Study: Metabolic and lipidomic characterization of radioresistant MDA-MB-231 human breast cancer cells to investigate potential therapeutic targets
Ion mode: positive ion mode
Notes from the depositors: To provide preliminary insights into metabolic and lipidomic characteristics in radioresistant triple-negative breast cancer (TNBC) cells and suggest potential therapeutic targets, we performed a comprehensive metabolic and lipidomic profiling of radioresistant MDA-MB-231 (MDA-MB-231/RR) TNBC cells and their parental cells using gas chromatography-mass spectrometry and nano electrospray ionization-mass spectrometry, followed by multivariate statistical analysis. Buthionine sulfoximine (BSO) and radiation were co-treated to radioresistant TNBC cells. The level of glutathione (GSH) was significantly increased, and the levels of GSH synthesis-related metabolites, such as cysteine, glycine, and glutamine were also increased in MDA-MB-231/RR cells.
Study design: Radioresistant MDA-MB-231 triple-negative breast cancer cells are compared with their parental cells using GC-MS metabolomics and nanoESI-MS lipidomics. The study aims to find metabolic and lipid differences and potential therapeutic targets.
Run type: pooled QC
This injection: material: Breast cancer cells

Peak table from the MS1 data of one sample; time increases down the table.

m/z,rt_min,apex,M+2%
640.2,0.75,1.5e4,-
1033.8,0.75,1.5e4,-
611.1,0.75,3.1e4,-
720.0,0.75,2.5e4,-
532.1,0.75,2.4e4,-
686.2,0.75,2.2e4,-
792.4,0.75,2.0e4,-
746.7,0.75,2.0e4,-
808.9,0.75,1.8e4,-
1038.3,0.75,1.8e4,-
584.6,0.75,1.5e4,-
784.7,0.75,3.0e4,-
817.7,0.75,2.1e4,-
790.3,0.75,1.9e4,-
834.2,0.75,1.8e4,-
684.1,0.75,1.7e4,-
985.5,0.75,1.7e4,-
815.4,0.75,1.7e4,-
1042.9,0.75,1.6e4,-
843.1,0.75,1.6e4,-
718.7,0.75,1.6e4,-
595.2,0.75,2.5e4,-
811.6,0.75,2.1e4,-
577.8,0.75,2.0e4,-
504.5,0.75,1.7e4,-
733.6,0.75,2.7e4,-
532.3,0.75,2.4e4,-
822.8,0.75,2.2e4,-
703.3,0.75,1.7e4,-
595.9,0.75,1.7e4,-
799.1,0.75,1.6e4,-
706.5,0.76,2.7e4,-
585.1,0.76,2.2e4,-
613.0,0.76,2.1e4,-
895.4,0.76,2.1e4,-
1036.5,0.76,1.9e4,-
810.4,0.76,1.9e4,-
625.2,0.76,1.9e4,-
748.5,0.76,1.8e4,-
831.7,0.76,1.7e4,-
703.5,0.76,1.7e4,-
744.5,0.76,1.7e4,-
835.2,0.76,1.6e4,-
685.2,0.76,1.6e4,-
746.5,0.76,3.1e4,-
808.5,0.76,2.5e4,-
813.6,0.76,1.6e4,-
1040.5,0.76,1.5e4,-
775.6,0.76,1.5e4,-
1042.0,0.76,1.5e4,-
784.9,0.76,2.9e4,-
823.9,0.76,1.7e4,-
825.1,0.76,1.7e4,-
641.4,0.76,1.6e4,-
626.2,0.76,1.5e4,-
785.8,0.76,3.1e4,-
579.3,0.76,2.2e4,-
609.4,0.76,1.8e4,-
747.2,0.76,1.6e4,-
687.5,0.76,1.6e4,-
600.4,0.76,1.6e4,-
896.8,0.76,1.5e4,-
782.8,0.76,2.5e4,-
718.5,0.76,2.5e4,-
702.9,0.76,1.8e4,-
676.3,0.76,1.8e4,-
576.7,0.76,1.8e4,-
720.9,0.76,1.7e4,-
537.3,0.76,1.7e4,-
789.9,0.76,1.7e4,-
593.7,0.76,1.7e4,-
676.4,0.76,1.7e4,-
1008.2,0.76,1.6e4,-
565.3,0.76,1.5e4,-
1169.7,0.76,1.5e4,-
777.2,0.76,1.5e4,-
579.1,0.77,2.8e4,-
609.5,0.77,2.6e4,-
762.6,0.77,2.5e4,-
789.6,0.77,2.3e4,-
1044.7,0.77,1.9e4,-
564.5,0.77,1.7e4,-
730.5,0.77,1.5e4,-
1009.3,0.77,3.2e4,-
815.3,0.77,2.4e4,-
1034.9,0.77,2.1e4,-
577.4,0.77,1.9e4,-
734.8,0.77,1.9e4,-
1072.0,0.77,1.5e4,-
832.7,0.77,2.8e4,-
1036.5,0.77,1.9e4,-
1014.5,0.77,1.9e4,-
627.4,0.77,1.7e4,-
799.8,0.77,2.8e4,-
895.7,0.77,2.3e4,-
1168.2,0.77,2.2e4,-
824.2,0.77,1.6e4,-
746.4,0.77,1.8e4,-
824.6,0.78,2.1e4,-
641.1,0.78,2.0e4,-
1036.1,0.78,1.9e4,-
615.0,0.78,1.8e4,-
508.4,0.78,1.5e4,-
610.2,0.78,2.3e4,-
613.0,0.78,1.9e4,-
606.8,0.78,1.5e4,-
614.5,0.78,3.2e4,-
612.6,0.78,2.9e4,-
648.6,0.78,2.2e4,-
629.0,0.78,2.2e4,-
616.3,0.78,2.1e4,-
632.2,0.78,2.0e4,-
645.1,0.78,1.7e4,-
600.1,0.78,1.6e4,-
631.5,0.78,2.0e4,-
616.8,0.78,3.2e4,-
632.8,0.78,2.7e4,-
627.2,0.78,2.4e4,-
630.4,0.78,2.2e4,-
646.8,0.78,2.1e4,-
633.2,0.78,2.0e4,-
599.0,0.78,1.9e4,-
598.8,0.78,1.8e4,-
600.5,0.78,1.6e4,-
601.1,0.78,1.5e4,-
617.6,0.78,1.5e4,-
628.5,0.78,1.5e4,-
613.1,0.79,3.2e4,-
631.8,0.79,2.7e4,-
614.2,0.79,2.3e4,-
598.7,0.79,2.0e4,-
630.1,0.79,1.9e4,-
618.3,0.79,1.9e4,-
609.7,0.79,1.8e4,-
604.5,0.79,1.5e4,-
480.6,0.79,3.4e4,-
522.7,0.79,3.3e4,-
504.6,0.79,3.3e4,-
814.6,0.79,3.3e4,-
796.5,0.79,3.3e4,-
730.5,0.79,3.3e4,-
585.3,0.79,3.1e4,-
836.4,0.79,2.8e4,-
834.5,0.79,2.7e4,-
523.3,0.79,2.6e4,-
577.5,0.79,2.4e4,-
778.7,0.79,2.3e4,-
818.4,0.79,2.3e4,-
520.7,0.79,2.1e4,-
523.8,0.79,2.1e4,-
605.7,0.79,2.1e4,-
823.2,0.79,1.9e4,-
528.6,0.79,1.9e4,-
505.7,0.79,1.8e4,-
804.3,0.79,1.8e4,-
690.6,0.79,1.7e4,-
627.9,0.79,1.6e4,-
521.5,0.79,1.5e4,-
1011.8,0.79,3.4e4,-
792.6,0.79,3.4e4,-
794.6,0.79,3.4e4,-
790.7,0.79,3.2e4,-
815.6,0.79,2.8e4,-
797.0,0.79,2.5e4,-
505.0,0.79,2.5e4,-
815.0,0.79,2.5e4,-
586.0,0.79,2.5e4,-
580.1,0.79,2.1e4,-
832.6,0.79,2.1e4,-
799.1,0.79,2.0e4,-
745.9,0.79,1.9e4,-
580.3,0.79,1.7e4,-
481.2,0.79,1.5e4,-
770.4,0.80,3.2e4,-
835.8,0.80,2.5e4,-
585.0,0.80,2.5e4,-
816.6,0.80,2.3e4,-
520.5,0.80,1.7e4,-
911.3,0.80,1.6e4,-
798.0,0.80,1.6e4,-
617.1,0.80,2.1e4,-
630.6,0.80,2.0e4,-
633.0,0.81,2.3e4,-
610.9,0.81,1.8e4,-
616.2,0.81,1.7e4,-
762.6,0.81,1.7e4,-
631.2,0.82,1.5e4,-
766.5,0.82,3.3e4,-
718.5,0.82,3.3e4,-
814.6,0.82,3.3e4,-
704.4,0.82,3.1e4,-
812.3,0.82,2.9e4,-
813.6,0.82,2.8e4,-
792.5,0.82,2.7e4,-
753.5,0.82,2.6e4,-
749.6,0.82,2.5e4,-
836.4,0.82,2.5e4,-
816.5,0.82,2.4e4,-
730.6,0.82,2.3e4,-
909.6,0.82,2.3e4,-
